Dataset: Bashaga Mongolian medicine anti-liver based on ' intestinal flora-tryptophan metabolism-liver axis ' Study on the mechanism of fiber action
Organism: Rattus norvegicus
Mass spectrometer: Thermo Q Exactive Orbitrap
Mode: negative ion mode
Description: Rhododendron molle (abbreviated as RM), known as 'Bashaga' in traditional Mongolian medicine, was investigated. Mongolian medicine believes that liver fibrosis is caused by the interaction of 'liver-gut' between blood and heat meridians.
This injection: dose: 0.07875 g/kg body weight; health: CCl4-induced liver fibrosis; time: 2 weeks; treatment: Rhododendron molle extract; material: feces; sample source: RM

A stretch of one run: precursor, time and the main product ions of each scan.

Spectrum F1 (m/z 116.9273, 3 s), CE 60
99.924:999 100.924:92 116.927:157

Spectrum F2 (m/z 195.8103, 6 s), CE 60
61.987:557 96.959:45 103.919:999 116.927:42 152.894:52 160.841:286

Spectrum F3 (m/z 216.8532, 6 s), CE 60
61.987:999 99.924:333 100.924:24 124.890:786

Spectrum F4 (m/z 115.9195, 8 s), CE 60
97.930:21 99.924:999

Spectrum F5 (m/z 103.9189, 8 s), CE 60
53.061:58 68.028:50 87.924:767 103.919:999

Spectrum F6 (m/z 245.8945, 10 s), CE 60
58.144:28 61.987:999 62.733:27 66.325:28 72.305:27 79.150:36 79.205:27 91.005:32 92.343:47 108.758:29 173.125:35 195.356:30

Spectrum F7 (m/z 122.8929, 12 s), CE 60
50.865:200 55.638:242 62.667:233 65.589:229 87.924:999 92.341:432 104.653:265

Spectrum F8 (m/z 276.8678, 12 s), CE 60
137.998:707 140.911:644 153.005:676 166.920:999 175.020:693 216.044:675 220.156:738

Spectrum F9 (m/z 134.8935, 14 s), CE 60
50.327:794 56.622:785 67.481:805 86.579:956 118.787:999

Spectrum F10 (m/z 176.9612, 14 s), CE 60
50.059:41 58.970:57 61.987:75 71.068:38 88.981:64 94.992:999 132.972:61

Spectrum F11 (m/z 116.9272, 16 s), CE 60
99.924:999 100.924:101 116.927:147

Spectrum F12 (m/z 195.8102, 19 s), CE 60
61.987:273 103.919:999

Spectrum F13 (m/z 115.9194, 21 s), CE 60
99.924:999

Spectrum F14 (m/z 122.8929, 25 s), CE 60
68.663:437 76.684:451 86.751:414 87.916:449 87.924:999 92.345:969 103.919:596

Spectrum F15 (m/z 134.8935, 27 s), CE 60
61.973:998 74.085:999 79.042:893 81.888:880 94.992:912 99.925:917

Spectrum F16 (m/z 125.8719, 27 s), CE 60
53.686:668 54.176:655 66.375:774 82.508:912 117.573:999

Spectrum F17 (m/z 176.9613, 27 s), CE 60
58.970:39 61.033:40 61.987:44 80.987:36 88.981:159 94.992:999 102.931:41 151.116:37

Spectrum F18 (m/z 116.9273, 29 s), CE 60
99.924:999 100.924:87 116.927:158

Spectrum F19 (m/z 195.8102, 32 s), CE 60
61.987:458 103.919:999 152.894:28 160.841:57

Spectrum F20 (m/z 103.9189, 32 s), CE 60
59.738:48 60.928:45 87.924:999 103.919:860

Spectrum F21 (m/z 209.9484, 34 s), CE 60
57.915:45 58.443:41 59.439:46 61.987:999 74.763:41 86.214:47 89.924:58 92.344:56 97.596:44 114.653:52 127.678:50

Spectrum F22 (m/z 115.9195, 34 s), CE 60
99.924:999

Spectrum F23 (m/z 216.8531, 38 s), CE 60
61.987:966 88.071:26 99.924:303 116.927:26 122.893:28 124.890:999

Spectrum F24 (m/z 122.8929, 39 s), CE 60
51.925:357 54.126:340 65.373:357 66.049:355 69.183:366 87.924:999

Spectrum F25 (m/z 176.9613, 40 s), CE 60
51.914:37 58.970:42 61.987:88 88.981:81 93.923:47 94.992:999 132.971:55 152.831:38

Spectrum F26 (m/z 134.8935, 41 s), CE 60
53.510:835 54.305:781 62.248:837 63.552:999 72.747:966 74.821:827 88.826:954

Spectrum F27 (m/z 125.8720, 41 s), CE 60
53.449:760 56.486:699 60.286:647 71.134:756 75.696:881 92.344:999 99.771:799

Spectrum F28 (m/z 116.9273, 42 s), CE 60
99.924:999 100.924:83 116.927:147

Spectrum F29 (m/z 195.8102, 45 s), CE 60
61.987:386 96.959:25 103.919:999 160.841:27

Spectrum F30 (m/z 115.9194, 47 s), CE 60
99.924:999

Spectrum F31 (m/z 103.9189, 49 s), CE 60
62.418:41 64.915:41 65.139:46 82.340:43 87.924:858 92.342:67 103.919:999

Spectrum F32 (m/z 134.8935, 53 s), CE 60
52.475:761 56.273:979 56.418:835 59.433:880 67.212:999 78.527:950 79.572:958

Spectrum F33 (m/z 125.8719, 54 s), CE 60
54.900:819 76.970:879 94.954:839 97.049:999 116.138:853

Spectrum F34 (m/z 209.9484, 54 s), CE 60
53.623:69 54.366:68 61.987:999 97.213:74 97.809:89 127.636:74 179.610:82

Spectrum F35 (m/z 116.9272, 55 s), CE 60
99.924:999 100.924:112 116.927:160

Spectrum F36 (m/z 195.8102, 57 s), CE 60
61.987:375 103.919:999 152.894:28 160.841:20

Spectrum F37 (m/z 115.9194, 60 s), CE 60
97.930:31 99.924:999

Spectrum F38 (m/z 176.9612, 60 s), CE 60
51.021:33 58.970:50 61.987:69 88.981:82 94.991:999 97.028:43 102.947:37 102.955:44 118.964:44 123.061:46 132.970:62

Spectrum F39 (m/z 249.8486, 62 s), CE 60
61.987:999 91.025:192 137.026:220 140.034:232 146.037:247

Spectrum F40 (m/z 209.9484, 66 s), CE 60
61.987:999

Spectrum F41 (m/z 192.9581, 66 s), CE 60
61.987:999 101.924:76

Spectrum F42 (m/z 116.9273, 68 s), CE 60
99.924:999 100.924:109 116.927:159

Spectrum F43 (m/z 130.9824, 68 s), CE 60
51.939:25 58.997:58 61.987:583 74.992:999 75.993:129 102.988:203

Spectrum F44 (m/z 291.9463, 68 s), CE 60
61.987:999 74.992:20

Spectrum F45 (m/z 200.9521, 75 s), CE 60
60.148:231 61.987:999 70.732:245 72.646:221 76.716:207 86.958:214 91.623:232 92.341:302 128.665:220 133.101:225

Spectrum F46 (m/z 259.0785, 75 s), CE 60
61.987:999 67.083:636 74.992:912 83.992:795 128.062:756 129.998:834 131.038:642

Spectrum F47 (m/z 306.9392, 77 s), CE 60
58.958:21 61.987:999 102.987:70 103.988:33 104.985:76

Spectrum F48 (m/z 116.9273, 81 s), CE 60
99.924:999 100.924:102 116.927:153

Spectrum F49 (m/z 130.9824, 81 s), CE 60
50.424:38 56.287:31 57.185:38 61.987:999 65.985:39 74.992:266 83.744:35 92.342:56

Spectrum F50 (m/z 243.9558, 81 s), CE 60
61.901:42 61.987:999 102.987:351 115.948:50 118.965:70 206.113:52 209.894:50

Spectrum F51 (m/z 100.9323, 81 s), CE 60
74.154:992 94.980:999

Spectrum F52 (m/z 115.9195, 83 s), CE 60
99.924:999

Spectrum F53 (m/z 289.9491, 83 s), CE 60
61.987:999 79.035:98 90.067:85 102.987:139 118.048:97 118.965:110 238.041:91 240.768:94 241.216:105 276.710:101

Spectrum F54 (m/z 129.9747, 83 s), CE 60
61.987:999 65.464:20 74.992:81 92.342:35 100.758:25

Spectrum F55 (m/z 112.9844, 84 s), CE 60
50.950:808 55.415:803 67.819:915 85.417:999 90.975:939

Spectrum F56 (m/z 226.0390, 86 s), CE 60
61.987:45 79.956:254 80.964:999 92.045:29 94.916:38 102.987:43 125.144:31 154.958:45 213.135:32

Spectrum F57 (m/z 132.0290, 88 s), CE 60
57.471:450 59.332:485 71.012:827 88.039:999 92.341:672 100.038:501 112.361:601 128.642:672 129.347:524

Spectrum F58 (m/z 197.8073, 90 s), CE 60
160.841:360 162.838:999

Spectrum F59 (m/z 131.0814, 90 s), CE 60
52.794:614 67.269:717 72.096:708 89.650:926 90.111:737 91.895:887 92.341:999

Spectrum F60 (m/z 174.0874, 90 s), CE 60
76.018:74 90.970:79 117.096:78 118.965:149 131.081:999
